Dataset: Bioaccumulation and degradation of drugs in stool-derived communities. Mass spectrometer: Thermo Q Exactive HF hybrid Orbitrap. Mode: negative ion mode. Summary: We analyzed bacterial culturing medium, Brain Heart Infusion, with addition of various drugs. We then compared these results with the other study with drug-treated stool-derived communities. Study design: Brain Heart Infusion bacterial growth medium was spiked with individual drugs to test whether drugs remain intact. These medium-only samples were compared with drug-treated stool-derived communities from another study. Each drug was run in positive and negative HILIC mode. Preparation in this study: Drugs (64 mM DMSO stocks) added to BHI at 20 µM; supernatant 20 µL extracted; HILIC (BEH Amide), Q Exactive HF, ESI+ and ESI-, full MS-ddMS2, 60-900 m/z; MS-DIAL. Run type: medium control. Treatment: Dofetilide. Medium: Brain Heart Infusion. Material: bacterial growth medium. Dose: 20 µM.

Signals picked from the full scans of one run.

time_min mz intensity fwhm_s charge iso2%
2.26 185.056 4.5e6 2 1 -
2.26 391.209 4.5e6 4 1 3
2.26 366.090 2.7e6 2 - -
2.26 215.033 2.6e6 5 1 40
2.26 330.113 2.0e6 2 - -
2.26 297.105 1.8e6 2 1 41
2.27 243.065 6.5e6 2 1 33
2.27 227.049 6.5e6 2 1 -
2.27 378.144 5.9e6 1 1 30
2.27 342.167 5.5e6 2 1 -
2.27 108.901 4.5e6 2 - -
2.27 255.822 4.3e6 1 - -
2.27 257.819 4.0e6 1 - -
2.27 110.898 3.4e6 2 - -
2.27 250.060 3.0e6 2 - -
2.27 215.103 2.5e6 2 1 -
2.27 190.017 1.8e6 2 - -
2.27 405.155 1.8e6 1 - -
2.28 326.209 3.8e6 5 1 -
2.28 419.207 3.6e6 2 - -
2.28 383.230 2.8e7 2 1 2
2.28 207.088 8.8e6 2 1 -
2.28 112.985 6.7e6 3 - -
2.28 372.168 3.0e6 1 - -
2.28 459.229 2.6e6 3 1 -
2.28 277.015 2.2e6 2 1 33
2.29 164.071 1.1e8 2 1 -
2.29 203.082 2.4e7 2 1 -
2.29 367.107 2.7e6 1 - -
2.29 130.957 2.2e6 2 - -
2.29 147.044 1.9e6 2 1 -
2.29 214.083 1.9e6 4 1 -
2.29 118.930 1.7e6 3 - -
2.29 130.086 1.6e6 4 - -
2.30 248.033 2.5e7 2 1 6
2.30 287.044 1.3e7 2 1 7
2.30 331.995 2.7e6 2 1 13
2.30 371.005 2.3e6 2 1 14
2.30 415.956 2.0e6 2 - -
2.31 128.959 4.7e7 2 1 7
2.31 252.147 5.2e6 2 1 -
2.31 298.152 4.2e6 2 1 -
2.32 296.882 4.7e6 3 1 20
2.32 212.921 2.2e6 3 - -
2.32 214.048 8.4e6 2 1 8
2.32 380.844 3.0e6 3 1 28
2.33 130.087 4.6e7 3 1 -
2.33 91.003 4.1e6 2 - -
2.33 151.060 1.6e6 5 - -
2.37 227.140 3.1e7 3 1 1
2.37 112.985 7.7e6 3 - -
2.37 407.204 5.6e6 2 1 3
2.37 193.073 3.1e6 2 1 -
2.37 330.204 1.8e6 3 1 -
2.37 344.219 1.7e6 5 1 -
2.37 215.033 1.1e7 2 1 31
2.37 180.066 8.1e6 2 1 -
2.37 300.193 5.9e6 3 1 1
2.37 119.034 3.5e6 2 - -
2.37 128.035 3.2e6 5 - -
2.37 89.024 2.9e6 3 - -
2.38 179.056 9.4e6 4 1 -
2.38 225.061 2.9e6 3 1 -
2.38 320.162 2.8e6 2 1 -
2.38 316.188 2.7e6 3 1 -
2.39 328.152 5.6e6 3 1 2
2.39 282.084 3.7e6 2 1 -
2.39 133.050 3.2e6 5 1 -
2.39 273.157 2.9e6 2 1 -
2.39 309.134 2.8e6 2 1 34
2.39 318.149 2.7e6 2 1 -
2.39 116.034 2.3e6 3 1 -
2.39 215.103 2.1e6 2 1 -
2.39 319.162 1.8e6 2 - -
2.39 284.125 1.6e6 2 1 -
2.39 247.112 8.5e6 2 1 4
2.39 89.024 2.2e6 2 - -
2.39 574.336 1.8e6 4 1 8
2.40 91.003 4.0e6 7 - -
2.40 162.077 3.1e6 3 1 -
2.42 286.177 1.7e7 3 1 1
2.42 215.140 1.3e7 2 1 1
2.42 395.204 3.7e6 2 1 -
2.42 560.276 3.5e6 2 1 6
2.42 322.154 2.8e6 3 1 31
2.42 466.241 2.5e6 3 1 5
2.42 130.014 1.8e6 2 - -
2.44 160.061 1.1e7 2 1 -
2.44 299.098 6.4e6 6 1 3
2.44 190.072 2.2e6 3 1 -
2.44 340.125 2.2e6 2 1 -
2.44 328.107 1.6e6 2 1 -
2.45 119.034 3.3e7 6 1 1
2.45 148.043 1.4e7 3 1 4
2.45 114.019 4.1e6 2 1 -
2.45 128.034 3.5e6 5 - -
2.45 155.009 3.2e6 2 1 -
2.45 211.028 2.6e6 3 1 5
2.45 197.012 2.1e6 3 1 5
2.45 111.019 1.9e6 2 - -
2.45 215.033 2.0e7 4 1 33
2.45 235.109 4.3e6 3 1 -
2.45 265.119 2.4e6 3 1 -
2.45 415.173 1.9e6 2 1 -
2.46 330.204 4.7e6 3 1 -
2.47 112.985 9.3e6 4 - -
2.47 231.932 5.3e6 3 - -
2.47 650.389 2.8e6 2 1 8
2.47 216.087 2.0e6 3 1 -
2.48 293.049 3.9e6 6 1 2
2.48 185.056 3.7e6 2 1 -
2.48 229.083 3.7e6 2 1 -
2.48 328.045 3.3e6 2 1 -
2.48 116.928 2.5e6 3 - -
2.49 179.056 1.8e7 5 1 -
2.49 201.124 1.2e7 2 1 -
2.49 381.188 5.2e6 2 1 -
2.49 89.024 4.6e6 3 1 -
2.49 128.035 3.4e6 3 - -
2.49 213.124 2.2e6 3 1 -
2.49 115.920 3.3e6 2 - -
2.52 452.923 4.6e6 4 1 3
2.52 199.072 3.6e6 3 1 -
2.52 588.898 2.7e6 4 1 4
2.52 656.886 1.8e6 4 1 5
2.52 248.960 1.5e7 3 1 2
2.52 316.948 1.2e7 3 1 2
2.52 180.972 9.0e6 3 1 2
2.52 384.935 6.5e6 4 1 3
2.52 520.910 3.2e6 4 1 3
2.53 112.985 1.0e8 4 1 1
2.53 116.071 5.1e6 3 1 -
2.54 255.096 1.6e6 3 1 -
2.55 115.920 4.8e6 5 - -
2.55 100.933 4.3e6 5 - -
2.55 144.923 2.5e6 5 - -
2.56 181.071 6.2e6 2 1 -
2.56 264.010 1.7e6 3 1 -
2.56 225.061 2.1e7 4 1 -
2.56 187.108 1.9e7 2 1 -
2.56 196.022 1.3e7 3 1 -
2.56 113.024 3.8e6 4 - -
2.56 101.024 2.1e6 4 - -
2.56 143.034 1.8e6 4 1 -
2.57 128.034 2.4e8 2 1 1
2.57 308.099 1.1e8 2 1 2
2.57 119.034 1.2e7 2 1 -
2.57 231.135 7.4e6 2 1 -
2.57 367.172 6.5e6 2 1 -
2.57 279.060 5.8e6 2 1 -
2.57 310.114 4.2e6 2 1 4
2.57 163.061 4.1e6 2 - -
2.57 293.049 3.1e6 3 1 -
2.57 285.083 2.5e6 2 - -
2.57 453.199 2.4e6 3 1 -
2.57 146.045 2.0e6 2 - -
2.57 299.098 2.0e6 2 - -
2.57 71.013 1.8e6 4 - -
2.58 149.045 7.9e6 2 1 -
2.58 229.083 3.4e6 2 1 -
2.58 397.183 3.1e6 2 1 -
2.58 227.960 2.5e6 2 - -
2.58 292.140 1.6e6 3 - -
2.58 133.013 2.5e7 2 1 -
2.58 89.023 6.3e6 4 - -
2.58 174.040 6.0e6 2 - -
2.58 105.018 5.1e6 1 1 -
2.58 147.029 3.7e6 2 - -
2.58 330.167 3.7e6 2 1 -
2.58 161.045 3.3e6 4 1 -
2.58 116.928 3.1e6 2 - -
2.58 215.032 2.7e6 2 - -
2.58 182.996 2.6e6 1 - -
2.58 288.157 2.5e6 2 - -
2.58 251.104 1.8e6 2 1 -
2.59 191.019 4.5e8 2 1 1
2.59 179.056 3.0e7 4 1 2
2.59 257.078 1.6e7 2 1 -
2.59 111.008 1.5e7 2 1 -
2.59 100.933 3.2e6 2 - -
2.59 87.008 2.9e6 2 - -
2.59 173.009 2.4e6 3 - -
2.59 682.379 1.6e6 2 1 -
2.60 91.003 3.9e6 3 1 -
2.61 89.024 3.3e6 3 - -
2.61 342.167 2.0e6 2 1 -
2.62 243.062 2.2e7 2 1 1
2.62 173.093 1.9e7 3 1 -
2.62 135.029 1.0e7 4 1 -
2.62 185.093 1.9e6 2 - -
2.63 259.130 3.2e7 3 1 1
2.63 215.067 1.8e7 2 1 -
2.63 91.003 4.3e6 3 - -
2.64 232.046 2.1e6 3 - -
2.65 217.119 1.7e7 7 1 -
2.65 256.094 6.1e6 3 1 -
2.65 426.236 3.5e6 2 1 -
2.65 672.337 2.6e6 3 1 10
2.65 397.183 2.0e6 2 1 -
2.65 237.088 1.7e6 3 1 -
2.66 174.077 3.0e7 2 1 -
2.66 258.146 8.9e6 2 1 -
2.66 383.059 3.0e6 3 1 -
2.66 293.049 1.8e6 3 - -
2.67 179.056 2.8e8 2 1 1
2.67 359.120 3.4e7 2 1 3
2.67 133.013 1.1e7 5 - -
2.67 203.103 9.3e6 2 1 -
2.67 230.114 4.7e6 2 1 -
2.67 190.971 4.4e6 3 - -
2.67 130.087 3.2e6 8 - -
2.67 425.178 2.3e6 2 1 -
2.67 161.045 2.1e6 3 - -
2.67 274.141 1.9e6 5 1 -
2.67 348.123 1.6e6 2 1 -
2.67 342.167 1.4e7 2 1 2
2.67 290.088 9.0e6 6 1 -
2.67 277.086 5.4e6 2 1 -
2.67 213.007 5.0e6 2 - -
2.67 88.039 4.5e6 3 - -
2.67 231.931 3.9e6 6 - -
2.67 318.167 3.6e6 2 1 -
2.67 230.067 1.9e6 2 - -
2.67 345.104 1.9e6 2 - -
2.67 278.125 1.8e6 2 1 -
2.68 165.040 1.9e7 3 1 -
2.68 301.152 5.1e6 2 1 -
2.68 316.151 4.8e6 3 1 -
2.68 304.152 4.1e6 3 1 -
2.68 386.121 3.1e6 2 - -
2.68 118.050 2.3e6 2 - -
2.69 244.130 1.4e7 3 1 -
2.69 242.078 4.6e6 3 1 -
2.70 339.033 1.8e6 3 - -
2.70 267.146 3.4e6 3 1 -
2.70 215.103 2.5e6 2 1 -
2.70 288.157 2.2e6 2 - -
2.71 118.050 1.1e8 2 1 1
2.71 245.114 3.8e7 2 1 1
2.71 112.985 6.7e6 11 1 -
2.71 111.008 6.1e6 4 - -
2.71 304.034 3.5e6 2 1 -
2.71 130.087 3.1e6 3 - -
2.71 232.046 2.6e6 2 1 -
2.71 74.024 1.9e6 3 - -
2.71 94.980 1.7e6 2 - -
2.71 170.990 1.7e6 2 - -
2.72 231.098 2.9e7 2 1 1
2.72 138.970 1.2e7 2 - -
2.72 442.231 4.1e6 3 1 4
2.72 159.077 6.4e6 3 1 -
2.72 344.040 4.6e6 2 1 -
2.72 302.136 2.7e6 4 1 -
2.72 613.267 1.8e6 2 1 -
2.73 203.103 1.1e7 2 1 -
2.73 346.162 2.8e6 6 - -
2.74 364.199 1.5e7 3 1 2
2.74 388.173 2.9e6 3 1 -
2.74 318.167 1.7e6 3 - -
2.74 374.157 1.7e6 5 1 -
2.75 260.125 1.1e7 2 1 -
2.75 580.310 2.5e6 2 1 6
2.75 228.099 5.8e6 2 1 -
2.75 558.278 3.5e6 2 1 6
2.75 655.259 3.3e6 2 1 9
2.75 243.099 3.3e6 2 1 -
2.76 387.115 2.5e6 2 1 -
2.77 332.146 4.5e6 5 1 -
2.78 164.038 1.1e7 2 - -
2.78 345.178 4.8e6 3 1 -
2.78 463.151 2.7e6 3 1 -
2.78 265.094 4.8e6 3 1 -
2.78 346.056 3.9e6 3 1 -
2.78 230.114 1.9e6 3 1 -
2.79 302.101 1.6e7 2 1 2
2.79 111.008 4.8e6 4 - -
2.79 242.080 2.5e6 2 1 -
2.79 191.069 2.2e6 6 - -
2.80 145.061 1.5e7 2 1 1
2.80 245.043 2.3e6 2 - -
2.80 104.034 6.6e7 2 1 1
2.80 189.088 1.0e7 2 1 -
2.80 258.182 6.2e6 4 1 -
2.80 256.130 5.2e6 2 1 -
2.80 242.115 4.8e6 2 1 -
2.80 267.146 4.6e6 3 1 -
2.80 286.189 2.2e6 5 1 -
2.80 475.205 1.9e6 2 1 -
2.80 292.167 1.7e6 2 - -
2.81 131.045 4.5e7 2 1 -
2.81 190.072 9.3e6 2 1 -
2.81 323.029 7.7e6 2 1 -
2.81 213.007 2.5e6 2 - -
2.82 128.035 1.5e7 2 1 -
2.82 360.142 5.8e6 2 - -
2.82 113.035 3.4e6 2 - -
2.82 190.970 2.8e6 4 1 -
2.82 196.976 2.5e6 2 - -
2.82 114.019 2.0e6 2 - -
2.82 146.045 3.7e8 2 1 1
2.82 195.051 1.6e7 3 1 2
2.82 102.055 1.4e7 2 1 -
2.82 111.008 5.6e6 4 - -
2.82 149.064 1.9e6 2 - -
2.82 618.264 1.9e6 2 1 -
2.82 245.971 1.7e6 2 - -
2.82 288.120 1.7e6 4 1 -
2.83 227.115 4.1e6 2 1 -
2.83 191.066 2.6e6 3 - -
2.84 217.083 1.6e7 2 1 -
2.84 219.098 7.7e6 2 1 -
2.84 228.099 1.9e6 2 - -
2.84 239.077 1.6e6 2 - -
2.84 214.048 1.7e7 2 1 -
2.84 395.205 2.2e6 4 1 -
2.85 168.981 1.2e7 2 1 5
2.85 359.157 7.9e6 2 1 -
2.85 550.216 2.2e6 3 1 -
2.86 225.061 9.5e6 3 1 1
2.86 488.162 2.3e6 2 1 -
2.86 556.165 2.1e6 2 - -
2.86 175.072 6.4e6 3 1 -
2.86 203.067 5.2e6 3 1 -
2.86 243.018 2.6e6 3 1 -
2.86 517.189 2.6e6 2 1 -
2.86 461.189 2.4e6 3 1 -
2.87 387.115 4.8e7 2 1 3
2.87 247.094 6.9e6 3 1 -
2.87 455.102 2.6e6 2 1 -
2.87 404.105 1.9e6 3 1 -
2.88 216.099 2.6e6 2 1 -
2.88 524.248 1.7e6 2 1 -
2.89 233.078 5.0e6 2 1 -
2.89 444.229 1.9e6 2 1 -
2.89 205.083 5.0e6 2 1 -
2.89 176.056 3.9e6 2 1 -
2.89 244.167 3.0e6 3 1 -
2.89 317.147 2.2e6 2 1 -
2.89 346.126 1.9e6 2 1 -
2.89 133.013 1.8e6 6 - -
2.90 132.029 9.5e7 2 1 1
2.90 88.039 3.9e6 2 1 -
2.90 241.002 3.3e6 2 - -
2.90 439.086 2.8e6 2 - -
2.91 230.007 3.7e6 2 - -
2.91 275.089 1.9e6 2 1 -
2.91 96.969 1.4e8 2 1 1
2.91 194.946 7.2e7 2 1 2
2.91 176.935 2.4e7 2 - -
2.91 78.958 1.2e7 2 - -
2.91 142.974 1.8e6 2 - -
2.92 292.924 2.1e7 2 - -
2.92 196.894 2.7e6 2 - -
2.92 390.901 2.5e6 2 - -
2.93 130.087 2.7e6 4 - -
2.93 207.992 3.2e6 1 - -
2.93 252.039 2.7e6 2 - -
2.93 362.051 2.2e6 2 1 -
2.94 474.184 2.0e6 2 1 -
2.95 154.061 5.7e7 2 1 -
2.95 219.062 1.1e7 2 - -
2.95 131.082 8.0e6 2 1 -
2.95 271.081 4.4e6 3 - -
2.95 173.104 1.1e8 2 1 -
2.95 191.067 5.6e6 2 1 -
2.95 232.094 3.9e6 2 1 -
2.95 347.216 3.7e6 2 1 -
2.95 384.225 2.4e6 2 1 -
2.95 331.199 2.0e6 2 1 -
2.95 469.278 1.8e6 2 1 -
2.96 145.098 3.8e7 2 1 -
2.96 112.985 6.7e6 15 1 -
2.96 255.110 5.0e6 3 1 -
2.96 334.126 2.9e6 3 1 7
2.96 333.142 1.7e6 2 1 -
2.97 225.099 9.5e6 2 1 -
2.97 261.073 5.0e6 3 1 -
2.97 488.200 3.7e6 2 1 4
2.97 218.078 2.5e6 2 - -
2.97 575.232 2.0e6 2 1 -
2.97 260.089 1.6e6 5 1 -
2.98 216.135 8.4e6 2 1 -
2.98 319.126 3.8e6 2 1 -
2.99 258.039 2.3e6 2 1 -
2.99 389.132 2.3e6 3 1 -
2.99 247.057 1.8e6 2 1 -
3.00 241.094 2.2e6 3 1 -
3.00 246.146 2.8e6 3 1 -
3.02 375.116 3.4e6 2 1 2
3.02 274.141 2.1e6 3 1 -
3.02 202.119 1.7e6 3 1 -
3.03 275.125 2.8e6 3 1 -
3.03 331.163 1.9e6 2 1 -
3.03 232.130 2.0e6 2 1 -
3.03 260.125 1.9e6 2 1 -
3.04 221.060 4.0e6 2 1 5
3.06 96.959 7.1e6 2 - -
3.06 130.087 2.6e6 3 - -
3.07 112.936 4.8e7 2 1 10
3.07 128.035 2.1e6 4 - -
